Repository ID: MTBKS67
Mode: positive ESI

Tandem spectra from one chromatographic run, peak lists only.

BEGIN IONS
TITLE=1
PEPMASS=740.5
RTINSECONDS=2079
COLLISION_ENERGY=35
599.4 999
END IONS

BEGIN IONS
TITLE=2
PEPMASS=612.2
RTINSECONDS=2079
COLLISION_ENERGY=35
450.2 999
399.3 869
398.2 665
451.3 642
449.2 636
400.4 507
580.3 362
397.3 354
579.2 350
369.2 270
END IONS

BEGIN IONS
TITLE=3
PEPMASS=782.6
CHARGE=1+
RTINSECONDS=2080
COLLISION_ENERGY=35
719.3 999
520.5 828
637.9 677
766.3 628
502.6 476
764.4 467
692.5 443
651.3 332
431.2 328
736.5 253
END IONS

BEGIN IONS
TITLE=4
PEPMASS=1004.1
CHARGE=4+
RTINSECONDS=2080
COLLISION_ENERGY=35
1170.5 999
727.3 806
908.5 789
692.4 590
785.7 568
690.2 557
907.5 242
754.4 230
563.4 162
957.7 151
END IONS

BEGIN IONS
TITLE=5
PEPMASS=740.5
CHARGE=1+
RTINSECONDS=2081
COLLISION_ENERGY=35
599.4 999
END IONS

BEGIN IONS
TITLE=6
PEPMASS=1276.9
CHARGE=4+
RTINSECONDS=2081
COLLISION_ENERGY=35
1633.3 999
1656.2 940
934.6 472
1809.9 167
1980.3 118
END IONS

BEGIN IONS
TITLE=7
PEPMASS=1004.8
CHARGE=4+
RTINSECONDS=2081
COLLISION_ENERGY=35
985.3 999
893.5 813
737.4 629
801.8 624
757.8 616
793.9 571
978.5 564
837.4 534
1342.0 522
894.6 518
END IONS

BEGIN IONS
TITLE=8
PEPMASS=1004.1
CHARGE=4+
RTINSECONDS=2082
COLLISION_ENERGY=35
974.1 999
723.9 403
842.5 342
934.4 300
824.4 276
1404.3 234
1415.7 198
825.3 130
913.8 69
END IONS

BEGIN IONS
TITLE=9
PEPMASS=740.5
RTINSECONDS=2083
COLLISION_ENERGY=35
599.4 999
END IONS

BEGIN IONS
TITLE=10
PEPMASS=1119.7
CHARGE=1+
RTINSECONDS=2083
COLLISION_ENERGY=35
799.2 999
828.1 757
1025.1 504
956.9 474
757.1 457
588.1 436
1101.5 401
980.1 387
873.6 374
632.0 248
END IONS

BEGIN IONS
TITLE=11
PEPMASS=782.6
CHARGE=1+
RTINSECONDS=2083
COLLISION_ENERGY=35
735.9 999
736.7 899
601.8 887
502.3 655
665.4 598
693.9 565
750.1 490
380.2 450
718.3 444
650.4 431
END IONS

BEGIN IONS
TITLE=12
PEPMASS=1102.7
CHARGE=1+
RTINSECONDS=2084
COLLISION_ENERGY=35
666.2 999
665.4 969
1084.6 634
647.1 361
648.2 308
1044.6 265
485.3 215
892.5 138
486.2 134
893.6 89
END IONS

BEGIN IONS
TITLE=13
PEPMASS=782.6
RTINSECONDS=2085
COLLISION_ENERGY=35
502.3 999
736.1 585
520.4 481
764.2 441
601.3 377
684.4 360
620.2 209
658.5 182
307.4 171
454.9 166
END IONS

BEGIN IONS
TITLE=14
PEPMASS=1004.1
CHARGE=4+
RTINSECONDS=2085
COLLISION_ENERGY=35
587.3 999
841.5 798
960.9 561
441.2 558
823.1 482
936.6 472
624.4 418
956.7 418
749.3 399
876.5 385
END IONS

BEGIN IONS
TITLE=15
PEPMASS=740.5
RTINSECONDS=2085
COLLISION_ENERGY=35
599.4 999
END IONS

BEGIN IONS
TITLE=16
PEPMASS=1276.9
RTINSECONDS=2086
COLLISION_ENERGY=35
962.5 999
1237.5 968
1142.4 811
1224.1 622
1214.6 540
872.3 450
1246.5 422
854.4 247
1056.6 228
1203.5 153
END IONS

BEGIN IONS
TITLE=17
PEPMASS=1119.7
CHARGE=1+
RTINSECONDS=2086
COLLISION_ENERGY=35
1101.6 999
957.2 953
1100.9 939
955.3 674
972.4 480
660.9 350
761.6 325
1076.6 299
795.6 289
END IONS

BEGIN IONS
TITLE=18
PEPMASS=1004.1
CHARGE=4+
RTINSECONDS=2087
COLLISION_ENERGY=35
1127.0 999
625.5 679
371.4 558
694.1 466
872.0 414
1064.4 361
958.0 353
986.0 342
527.8 332
823.9 326
END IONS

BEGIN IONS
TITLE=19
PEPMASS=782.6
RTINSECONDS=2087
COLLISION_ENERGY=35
520.3 999
502.2 946
736.5 869
764.9 783
764.1 646
758.5 637
768.1 381
377.2 378
620.3 377
687.5 367
END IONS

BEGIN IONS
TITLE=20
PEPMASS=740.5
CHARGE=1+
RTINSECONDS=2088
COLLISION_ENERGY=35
599.4 999
END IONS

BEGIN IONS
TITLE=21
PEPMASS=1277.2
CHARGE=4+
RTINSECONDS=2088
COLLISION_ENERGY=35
860.4 999
1223.5 725
1894.6 622
1233.1 599
864.6 524
1417.7 334
967.6 327
955.1 306
1882.9 269
1114.6 240
END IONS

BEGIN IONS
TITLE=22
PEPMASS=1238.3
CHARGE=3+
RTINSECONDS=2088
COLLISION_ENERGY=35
1638.3 999
1367.0 720
1546.0 619
1489.6 536
1629.5 465
716.1 454
1490.4 429
1589.4 315
673.8 259
1416.7 242
END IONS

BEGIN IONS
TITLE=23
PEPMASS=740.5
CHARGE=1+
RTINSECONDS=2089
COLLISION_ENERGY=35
599.4 999
END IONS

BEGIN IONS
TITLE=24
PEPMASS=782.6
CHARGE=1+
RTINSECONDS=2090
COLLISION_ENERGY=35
502.3 999
736.0 942
532.5 518
719.1 460
738.2 354
708.9 328
505.0 234
380.5 222
750.3 217
746.1 212
END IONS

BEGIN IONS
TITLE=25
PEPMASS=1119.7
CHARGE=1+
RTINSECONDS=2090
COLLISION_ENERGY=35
1074.3 999
957.4 782
887.6 664
956.6 505
921.4 333
726.6 254
838.9 252
666.6 242
END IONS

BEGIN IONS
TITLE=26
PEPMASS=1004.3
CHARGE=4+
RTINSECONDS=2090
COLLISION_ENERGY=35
986.5 999
1407.8 595
731.8 533
931.6 525
945.5 510
958.6 373
1310.8 358
372.9 329
1232.7 322
1205.7 311
END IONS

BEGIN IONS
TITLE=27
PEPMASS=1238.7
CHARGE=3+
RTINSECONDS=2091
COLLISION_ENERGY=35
1638.6 999
1092.7 987
1367.3 881
1489.7 705
1546.7 356
1416.6 355
1211.9 333
1629.7 289
881.2 231
1212.6 202
END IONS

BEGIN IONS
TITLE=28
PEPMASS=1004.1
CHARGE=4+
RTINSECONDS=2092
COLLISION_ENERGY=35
945.5 999
906.9 552
914.0 484
1063.5 430
837.7 383
1531.5 358
936.8 307
1253.5 288
871.3 273
680.5 260
END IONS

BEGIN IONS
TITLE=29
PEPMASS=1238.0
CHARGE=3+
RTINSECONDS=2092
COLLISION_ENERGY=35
1489.6 999
1366.4 772
1629.6 559
1546.2 526
1367.0 373
1638.0 348
1415.8 303
1077.3 261
1208.0 247
437.1 224
END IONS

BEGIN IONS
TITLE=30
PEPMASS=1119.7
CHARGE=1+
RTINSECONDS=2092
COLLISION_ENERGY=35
912.2 999
957.1 945
1102.5 824
864.3 734
810.2 648
1058.4 601
828.3 422
836.1 400
990.4 388
613.4 325
END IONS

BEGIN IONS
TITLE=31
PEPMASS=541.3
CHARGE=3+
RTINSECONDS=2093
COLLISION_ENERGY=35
736.5 999
491.3 133
509.7 67
525.7 48
679.8 34
497.6 28
626.3 25
582.6 22
680.4 20
END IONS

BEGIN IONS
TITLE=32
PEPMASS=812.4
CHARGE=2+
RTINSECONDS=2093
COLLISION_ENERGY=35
737.9 999
737.1 521
681.4 421
680.5 326
789.5 257
794.6 172
667.0 154
1167.6 127
723.9 107
1166.5 105
END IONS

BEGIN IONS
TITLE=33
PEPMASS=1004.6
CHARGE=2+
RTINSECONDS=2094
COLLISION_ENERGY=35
820.9 999
957.8 918
1064.5 577
1137.4 513
1161.2 383
636.5 283
871.3 283
1179.0 283
947.7 279
1507.9 277
END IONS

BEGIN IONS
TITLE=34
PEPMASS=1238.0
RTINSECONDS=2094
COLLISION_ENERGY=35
1204.1 999
811.7 743
1204.9 389
1212.3 282
1108.4 275
980.1 262
1081.6 225
1201.4 217
984.1 195
991.4 174
END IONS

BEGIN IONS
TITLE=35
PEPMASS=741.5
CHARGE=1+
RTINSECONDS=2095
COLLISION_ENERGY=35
600.3 999
END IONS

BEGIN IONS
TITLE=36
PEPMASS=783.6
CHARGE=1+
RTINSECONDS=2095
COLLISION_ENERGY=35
609.1 999
521.6 944
737.1 663
361.3 659
337.1 643
516.3 631
453.3 584
630.2 580
600.9 408
625.1 390
END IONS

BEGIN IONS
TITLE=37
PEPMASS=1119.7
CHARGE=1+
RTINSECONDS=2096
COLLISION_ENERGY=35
955.9 999
828.5 893
504.4 655
729.5 607
972.5 532
957.0 474
1044.8 398
939.0 324
862.3 143
799.6 129
END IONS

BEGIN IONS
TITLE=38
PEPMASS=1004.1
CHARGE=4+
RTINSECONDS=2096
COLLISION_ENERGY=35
1091.6 999
864.2 780
735.9 698
1268.5 669
1015.5 631
758.2 619
325.3 492
833.6 487
945.3 468
830.5 444
END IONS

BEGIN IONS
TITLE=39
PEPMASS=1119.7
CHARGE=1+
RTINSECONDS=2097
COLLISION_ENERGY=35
957.5 999
1101.2 734
795.7 451
1103.0 424
630.8 388
956.5 328
596.3 214
524.5 146
511.1 127
812.4 98
END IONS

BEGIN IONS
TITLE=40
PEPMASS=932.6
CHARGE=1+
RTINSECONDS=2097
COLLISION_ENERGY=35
914.4 999
513.5 320
369.0 318
613.2 260
586.2 231
585.4 165
896.5 161
555.7 131
770.2 124
END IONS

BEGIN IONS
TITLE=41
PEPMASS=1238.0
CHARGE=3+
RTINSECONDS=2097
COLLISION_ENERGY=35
1629.3 999
1489.8 403
1638.3 243
1705.6 242
1003.3 197
1308.0 186
897.2 185
373.4 141
1211.1 122
1460.1 120
END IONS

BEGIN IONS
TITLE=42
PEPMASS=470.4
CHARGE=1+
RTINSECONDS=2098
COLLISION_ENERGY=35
258.4 999
330.8 494
452.3 446
341.6 407
461.8 354
297.2 319
429.2 302
287.8 294
301.3 291
302.3 289
END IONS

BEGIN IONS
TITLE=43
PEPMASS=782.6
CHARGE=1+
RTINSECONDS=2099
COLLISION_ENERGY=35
736.4 999
621.3 510
553.4 480
764.2 449
719.1 435
502.4 354
520.1 316
593.1 262
749.2 256
606.3 254
END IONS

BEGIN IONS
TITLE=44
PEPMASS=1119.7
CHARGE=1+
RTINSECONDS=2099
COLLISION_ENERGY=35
957.4 999
662.7 929
632.1 835
972.3 589
973.3 566
828.0 464
1043.9 400
988.7 211
685.4 159
END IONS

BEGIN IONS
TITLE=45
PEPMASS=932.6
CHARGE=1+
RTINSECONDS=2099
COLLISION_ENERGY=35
900.2 999
887.8 848
619.6 725
612.3 685
876.6 640
770.2 626
830.6 570
539.1 569
607.5 390
506.2 257
END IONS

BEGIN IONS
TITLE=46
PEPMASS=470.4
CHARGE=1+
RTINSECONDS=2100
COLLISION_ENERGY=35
341.7 999
301.2 783
303.3 498
330.8 465
259.0 410
313.4 360
302.3 339
280.2 309
339.4 279
389.7 265
END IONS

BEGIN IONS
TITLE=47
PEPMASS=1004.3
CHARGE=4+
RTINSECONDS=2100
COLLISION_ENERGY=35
980.4 999
1065.8 632
1113.1 510
842.5 421
837.3 362
883.6 351
1411.9 343
696.3 340
815.3 330
646.0 295
END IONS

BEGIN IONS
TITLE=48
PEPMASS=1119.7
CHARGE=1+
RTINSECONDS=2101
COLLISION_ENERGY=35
980.3 999
595.3 404
792.6 390
1101.4 382
476.5 370
728.4 293
921.3 266
903.4 213
528.2 115
810.2 107
END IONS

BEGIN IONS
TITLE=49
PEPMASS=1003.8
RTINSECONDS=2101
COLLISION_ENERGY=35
775.4 999
941.1 869
644.6 832
889.1 526
754.7 244
END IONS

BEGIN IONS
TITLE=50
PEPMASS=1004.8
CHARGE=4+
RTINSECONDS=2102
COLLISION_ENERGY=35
1050.6 999
842.2 843
655.3 505
958.3 492
1241.5 421
987.5 394
1206.4 378
781.6 360
1170.7 349
986.4 345
END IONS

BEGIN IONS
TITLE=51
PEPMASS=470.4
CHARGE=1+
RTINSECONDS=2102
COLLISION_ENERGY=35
341.9 999
452.0 430
331.1 412
301.4 397
379.8 318
429.3 300
446.6 289
339.9 249
434.3 248
423.9 240
END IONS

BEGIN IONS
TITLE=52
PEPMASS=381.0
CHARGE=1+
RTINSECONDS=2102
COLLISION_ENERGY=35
312.9 999
311.9 305
END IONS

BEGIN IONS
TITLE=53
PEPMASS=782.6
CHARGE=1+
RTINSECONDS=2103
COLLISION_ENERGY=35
520.5 999
764.0 778
502.3 398
708.0 369
367.6 301
652.1 261
471.2 226
672.1 221
721.3 219
737.9 216
END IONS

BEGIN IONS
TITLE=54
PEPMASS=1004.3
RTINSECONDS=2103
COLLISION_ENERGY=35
824.1 999
577.5 898
692.7 815
503.7 675
482.8 487
707.4 298
842.6 284
945.9 281
903.1 171
END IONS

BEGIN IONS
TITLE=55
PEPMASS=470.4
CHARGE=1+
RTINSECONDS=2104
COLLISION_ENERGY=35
388.6 999
341.6 749
452.2 724
429.4 706
313.2 470
303.2 441
302.5 404
301.5 357
443.0 309
358.8 278
END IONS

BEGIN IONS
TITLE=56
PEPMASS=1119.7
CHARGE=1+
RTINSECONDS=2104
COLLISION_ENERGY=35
1101.4 999
944.6 391
749.1 105
END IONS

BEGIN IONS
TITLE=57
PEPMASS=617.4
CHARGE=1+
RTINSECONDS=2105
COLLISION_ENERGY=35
525.2 999
599.4 262
221.2 96
581.3 71
364.2 54
299.3 44
233.2 44
225.2 38
511.5 36
209.2 32
END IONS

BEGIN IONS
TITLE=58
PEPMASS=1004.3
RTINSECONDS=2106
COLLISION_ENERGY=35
842.4 999
END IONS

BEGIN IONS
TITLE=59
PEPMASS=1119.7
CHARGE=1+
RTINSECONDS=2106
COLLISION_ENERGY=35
1005.4 999
1102.1 788
990.3 743
535.0 560
939.6 402
810.6 181
450.1 177
827.2 173
956.1 149
828.2 139
END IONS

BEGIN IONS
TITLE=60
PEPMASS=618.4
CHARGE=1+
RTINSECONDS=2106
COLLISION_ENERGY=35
526.3 999
600.5 295
525.3 222
582.3 98
221.2 76
599.8 73
512.3 53
564.4 46
378.3 43
222.2 42
END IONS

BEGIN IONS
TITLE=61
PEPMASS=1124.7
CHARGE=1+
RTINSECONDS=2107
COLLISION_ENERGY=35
1066.7 999
1106.6 292
1066.1 287
995.6 87
1096.6 51
1038.7 32
949.7 28
864.4 24
END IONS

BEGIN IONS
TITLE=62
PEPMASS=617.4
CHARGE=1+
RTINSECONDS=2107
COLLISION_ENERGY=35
525.3 999
599.4 242
221.2 111
581.3 60
225.2 46
209.2 33
391.3 33
299.3 32
364.2 29
233.2 28
END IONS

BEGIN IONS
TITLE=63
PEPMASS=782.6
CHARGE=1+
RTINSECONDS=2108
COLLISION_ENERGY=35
708.1 999
408.4 534
520.5 501
764.1 396
357.1 373
736.0 334
502.3 243
750.8 147
583.3 98
564.1 87
END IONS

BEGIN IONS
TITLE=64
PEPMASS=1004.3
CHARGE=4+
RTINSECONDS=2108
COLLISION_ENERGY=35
842.3 999
713.6 655
948.4 525
442.2 498
963.5 485
END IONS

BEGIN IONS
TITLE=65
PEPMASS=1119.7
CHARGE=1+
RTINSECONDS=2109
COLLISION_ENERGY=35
418.0 999
1101.4 802
957.3 484
647.5 370
962.8 313
810.5 242
556.8 235
800.6 195
809.6 177
866.5 137
END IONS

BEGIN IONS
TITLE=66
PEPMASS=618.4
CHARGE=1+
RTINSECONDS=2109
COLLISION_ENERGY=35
526.4 999
525.6 359
600.4 351
582.3 158
221.2 131
222.2 80
225.2 66
365.4 62
223.2 57
512.4 46
END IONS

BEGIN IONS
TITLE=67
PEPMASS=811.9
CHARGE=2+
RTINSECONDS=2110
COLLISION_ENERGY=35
737.5 999
680.6 611
736.6 313
788.8 145
794.0 131
1166.5 131
1165.5 124
666.9 115
723.4 93
681.3 89
END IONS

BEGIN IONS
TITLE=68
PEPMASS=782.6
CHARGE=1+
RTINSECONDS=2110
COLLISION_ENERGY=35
502.4 999
520.5 890
736.3 673
317.5 223
274.4 222
582.1 191
548.1 169
699.3 164
743.8 163
514.1 153
END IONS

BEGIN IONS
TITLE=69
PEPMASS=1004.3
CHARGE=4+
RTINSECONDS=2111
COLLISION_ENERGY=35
656.0 999
893.1 876
1189.7 557
1423.8 547
888.1 518
727.3 373
875.2 302
958.1 300
789.1 247
680.1 138
END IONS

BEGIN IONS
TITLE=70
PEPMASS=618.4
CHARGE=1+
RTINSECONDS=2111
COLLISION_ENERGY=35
526.4 999
600.5 374
525.6 296
221.2 106
582.4 101
222.2 58
512.4 47
508.4 45
365.4 44
223.3 42
END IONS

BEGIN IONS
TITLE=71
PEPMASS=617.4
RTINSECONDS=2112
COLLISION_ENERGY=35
525.4 999
599.3 259
221.2 101
581.4 77
377.1 41
299.3 40
225.2 37
507.4 36
563.3 27
364.2 27
END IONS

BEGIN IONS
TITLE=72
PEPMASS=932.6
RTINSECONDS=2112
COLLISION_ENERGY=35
675.1 999
873.3 638
770.3 629
769.4 510
613.4 336
811.1 327
904.8 292
750.7 282
876.1 281
349.4 280
END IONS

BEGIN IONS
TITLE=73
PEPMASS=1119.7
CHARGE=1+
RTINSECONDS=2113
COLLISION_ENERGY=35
796.5 999
777.3 645
918.3 521
535.1 426
907.4 348
END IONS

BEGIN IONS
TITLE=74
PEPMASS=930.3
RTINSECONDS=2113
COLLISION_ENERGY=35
768.4 999
687.9 679
810.4 597
754.2 368
338.8 356
305.5 341
912.4 274
870.9 265
750.2 165
857.5 64
END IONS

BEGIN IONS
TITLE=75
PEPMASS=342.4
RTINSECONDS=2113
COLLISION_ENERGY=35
274.0 999
324.2 658
311.2 76
206.5 68
306.3 65
293.3 63
325.2 57
328.0 54
277.0 46
121.1 45
END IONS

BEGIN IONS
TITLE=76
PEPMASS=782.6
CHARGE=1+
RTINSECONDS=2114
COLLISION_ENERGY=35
502.4 999
736.4 490
620.1 286
708.4 231
690.0 204
626.2 156
735.8 139
634.2 101
649.4 96
730.6 85
END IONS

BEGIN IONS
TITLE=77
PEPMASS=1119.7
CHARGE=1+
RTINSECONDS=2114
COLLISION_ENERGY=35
810.4 999
939.4 821
979.5 575
957.4 523
953.6 407
END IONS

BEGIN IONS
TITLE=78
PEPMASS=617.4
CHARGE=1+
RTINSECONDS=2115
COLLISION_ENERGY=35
525.4 999
599.4 290
221.3 94
581.4 86
364.3 68
225.2 63
209.2 49
233.2 43
507.3 34
511.3 31
END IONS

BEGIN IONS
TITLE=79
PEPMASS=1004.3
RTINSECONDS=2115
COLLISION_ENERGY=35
722.1 999
903.6 524
END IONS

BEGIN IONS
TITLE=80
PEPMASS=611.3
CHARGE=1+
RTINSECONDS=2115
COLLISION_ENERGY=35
450.3 999
399.3 834
398.3 808
449.2 717
397.3 352
579.3 347
448.2 225
195.2 172
438.1 150
196.1 107
END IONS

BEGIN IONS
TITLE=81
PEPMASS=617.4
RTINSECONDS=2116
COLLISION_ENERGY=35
525.3 999
599.4 300
221.2 117
581.4 97
364.3 44
197.2 40
225.2 39
511.3 37
223.3 35
209.3 34
END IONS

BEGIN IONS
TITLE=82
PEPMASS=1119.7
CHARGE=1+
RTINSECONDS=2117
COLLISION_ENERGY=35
978.5 999
957.2 856
1044.3 630
1073.3 307
596.6 226
702.3 185
END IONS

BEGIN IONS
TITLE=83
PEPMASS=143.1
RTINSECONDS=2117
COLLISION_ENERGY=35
125.2 999
122.7 103
102.1 69
122.1 57
131.4 54
115.1 46
97.2 23
END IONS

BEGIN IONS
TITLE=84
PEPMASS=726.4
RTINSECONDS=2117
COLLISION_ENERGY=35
708.5 999
694.0 752
382.3 624
635.8 587
569.2 527
513.9 517
380.0 482
682.8 424
475.1 417
557.4 388
END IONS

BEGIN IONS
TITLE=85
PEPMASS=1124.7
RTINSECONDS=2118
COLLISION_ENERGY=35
1066.6 999
1106.6 314
1066.0 227
995.5 83
1096.6 50
1038.6 36
864.4 22
949.6 22
1062.6 20
END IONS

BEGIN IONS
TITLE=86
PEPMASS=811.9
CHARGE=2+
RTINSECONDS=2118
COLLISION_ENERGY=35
737.5 999
680.8 388
736.7 269
680.2 232
788.9 229
666.9 164
1166.5 157
723.5 150
1165.5 115
681.5 113
END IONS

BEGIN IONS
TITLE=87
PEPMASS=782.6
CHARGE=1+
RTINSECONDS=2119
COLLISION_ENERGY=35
708.8 999
735.2 954
502.2 854
666.0 646
665.2 643
684.6 529
520.4 518
502.9 511
736.2 453
457.3 329
END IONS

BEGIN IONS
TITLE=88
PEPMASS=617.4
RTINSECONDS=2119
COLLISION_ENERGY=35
525.4 999
599.4 232
221.2 85
581.4 83
197.3 62
299.2 47
459.2 38
233.3 37
364.3 34
391.3 33
END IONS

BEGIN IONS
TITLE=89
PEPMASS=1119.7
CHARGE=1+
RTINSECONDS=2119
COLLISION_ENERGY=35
1099.2 999
535.1 446
777.6 371
1101.6 219
792.1 184
456.4 172
516.5 167
957.4 90
END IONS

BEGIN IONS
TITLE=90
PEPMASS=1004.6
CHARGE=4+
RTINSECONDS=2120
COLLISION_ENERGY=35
958.5 999
842.1 551
986.4 470
351.1 202
END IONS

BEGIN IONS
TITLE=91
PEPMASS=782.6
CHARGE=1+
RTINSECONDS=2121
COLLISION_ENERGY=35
502.2 999
520.3 641
641.2 343
736.2 325
278.1 287
642.5 216
723.4 214
679.9 211
444.3 209
699.5 209
END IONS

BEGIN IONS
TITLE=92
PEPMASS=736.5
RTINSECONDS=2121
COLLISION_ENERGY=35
595.3 999
END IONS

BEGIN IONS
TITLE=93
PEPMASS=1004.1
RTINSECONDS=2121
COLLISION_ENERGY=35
841.7 999
792.6 487
848.3 257
END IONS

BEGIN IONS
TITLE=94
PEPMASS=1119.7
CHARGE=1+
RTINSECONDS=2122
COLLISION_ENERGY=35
973.5 999
830.5 432
957.9 418
758.4 290
990.4 278
1101.7 235
874.7 208
1068.8 94
END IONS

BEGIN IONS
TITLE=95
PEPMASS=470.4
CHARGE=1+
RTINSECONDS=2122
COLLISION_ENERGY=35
301.4 999
331.0 918
341.5 689
452.3 651
429.2 488
339.7 357
313.4 327
302.3 311
375.4 284
387.8 269
END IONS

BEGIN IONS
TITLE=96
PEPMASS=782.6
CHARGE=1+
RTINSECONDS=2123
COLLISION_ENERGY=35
736.3 999
620.3 740
651.9 302
502.4 288
599.7 243
764.1 207
455.1 147
520.6 130
750.0 120
688.3 104
END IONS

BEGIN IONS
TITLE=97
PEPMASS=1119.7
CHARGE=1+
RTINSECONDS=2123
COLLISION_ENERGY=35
1083.5 999
665.2 608
957.0 396
535.0 363
1057.4 213
600.6 114
END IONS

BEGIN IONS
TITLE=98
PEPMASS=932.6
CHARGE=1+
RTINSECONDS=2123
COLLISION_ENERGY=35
565.0 999
899.2 836
455.3 590
528.5 541
888.1 446
668.5 329
875.4 303
903.6 303
756.1 290
815.2 277
END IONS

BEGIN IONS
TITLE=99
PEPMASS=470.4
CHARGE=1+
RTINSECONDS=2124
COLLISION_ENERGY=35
301.3 999
452.0 785
302.3 744
331.0 736
389.0 675
389.8 570
330.1 540
259.2 516
429.2 396
350.7 385
END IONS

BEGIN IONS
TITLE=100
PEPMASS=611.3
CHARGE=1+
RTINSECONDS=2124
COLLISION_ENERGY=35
450.2 999
399.2 868
398.2 761
449.2 732
579.3 487
397.2 403
448.3 235
195.1 158
367.2 145
366.2 117
END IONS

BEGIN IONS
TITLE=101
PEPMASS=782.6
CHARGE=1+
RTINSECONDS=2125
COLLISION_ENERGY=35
502.4 999
520.4 898
569.8 634
736.1 483
707.8 326
402.4 273
738.5 205
620.1 138
764.4 137
447.3 127
END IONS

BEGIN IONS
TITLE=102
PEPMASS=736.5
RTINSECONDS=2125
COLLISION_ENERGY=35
595.3 999
END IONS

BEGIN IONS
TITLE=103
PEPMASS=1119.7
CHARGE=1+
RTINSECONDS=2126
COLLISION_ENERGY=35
1069.5 999
1101.7 762
894.8 731
487.0 410
END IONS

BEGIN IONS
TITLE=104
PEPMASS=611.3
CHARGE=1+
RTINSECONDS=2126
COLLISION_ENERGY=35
450.3 999
399.3 814
398.3 766
449.3 734
579.3 460
397.2 424
448.2 193
195.2 128
437.1 104
370.4 97
END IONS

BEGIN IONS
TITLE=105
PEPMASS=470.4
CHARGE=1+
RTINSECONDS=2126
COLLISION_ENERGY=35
452.2 999
302.2 892
331.0 886
341.6 834
301.3 663
429.2 583
303.4 547
275.2 524
342.3 490
304.8 481
END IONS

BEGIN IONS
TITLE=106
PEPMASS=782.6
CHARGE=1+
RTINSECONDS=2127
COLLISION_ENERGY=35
502.3 999
566.2 437
736.1 402
520.1 298
641.3 293
763.9 234
364.5 194
762.1 179
704.7 177
738.3 170
END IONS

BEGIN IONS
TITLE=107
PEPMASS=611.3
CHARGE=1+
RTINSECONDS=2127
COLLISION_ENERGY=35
450.2 999
399.2 895
449.2 698
398.2 618
579.3 427
397.2 408
448.3 224
195.1 128
438.2 95
370.2 90
END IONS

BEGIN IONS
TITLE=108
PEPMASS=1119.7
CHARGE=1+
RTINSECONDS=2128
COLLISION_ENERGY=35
939.6 999
875.1 800
1101.8 787
1057.7 768
795.6 687
1083.0 629
1080.9 557
921.4 527
1009.6 523
871.4 398
END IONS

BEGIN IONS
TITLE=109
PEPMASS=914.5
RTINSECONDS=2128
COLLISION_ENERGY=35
829.8 999
853.6 977
707.2 687
852.2 686
834.4 518
588.1 475
649.5 374
415.5 360
752.4 338
607.3 316
END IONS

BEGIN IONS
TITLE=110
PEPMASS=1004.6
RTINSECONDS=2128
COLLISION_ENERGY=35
802.0 999
679.9 731
817.3 690
459.4 520
986.2 373
666.8 362
985.1 356
570.6 317
958.4 131
569.0 98
END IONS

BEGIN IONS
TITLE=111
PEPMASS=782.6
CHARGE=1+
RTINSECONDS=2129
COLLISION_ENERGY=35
502.5 999
736.2 435
520.3 320
441.2 255
718.2 255
452.1 225
439.2 205
468.4 182
684.5 176
711.7 162
END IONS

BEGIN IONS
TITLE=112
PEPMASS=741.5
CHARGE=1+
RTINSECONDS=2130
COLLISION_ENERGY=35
600.3 999
END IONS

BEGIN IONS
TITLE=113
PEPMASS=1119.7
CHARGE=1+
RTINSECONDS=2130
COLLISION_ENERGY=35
957.2 999
882.4 966
796.4 619
737.1 503
422.1 459
938.3 422
1101.4 327
750.1 163
END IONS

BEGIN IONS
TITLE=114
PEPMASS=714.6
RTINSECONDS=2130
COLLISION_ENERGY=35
573.3 999
245.2 644
314.1 543
649.7 457
639.0 441
696.1 388
603.2 346
578.1 325
453.1 320
517.0 306
END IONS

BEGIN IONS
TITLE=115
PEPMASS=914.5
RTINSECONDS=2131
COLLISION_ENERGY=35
613.3 999
677.8 557
852.4 346
439.2 314
752.4 265
609.2 156
END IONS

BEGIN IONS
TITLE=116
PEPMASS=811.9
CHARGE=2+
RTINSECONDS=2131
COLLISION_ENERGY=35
737.1 999
680.9 442
737.9 238
788.9 211
680.1 174
666.9 152
1166.5 140
723.5 139
1165.5 102
1066.5 66
END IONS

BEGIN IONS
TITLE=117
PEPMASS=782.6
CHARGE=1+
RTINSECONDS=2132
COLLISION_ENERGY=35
502.1 999
520.2 618
764.4 583
616.3 290
252.4 235
620.4 234
766.3 184
553.6 182
725.5 181
707.7 175
END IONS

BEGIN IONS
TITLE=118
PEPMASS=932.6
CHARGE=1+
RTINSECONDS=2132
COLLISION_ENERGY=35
770.2 999
906.0 471
681.4 455
604.7 361
650.8 344
608.6 315
914.2 258
862.1 252
869.1 190
655.4 130
END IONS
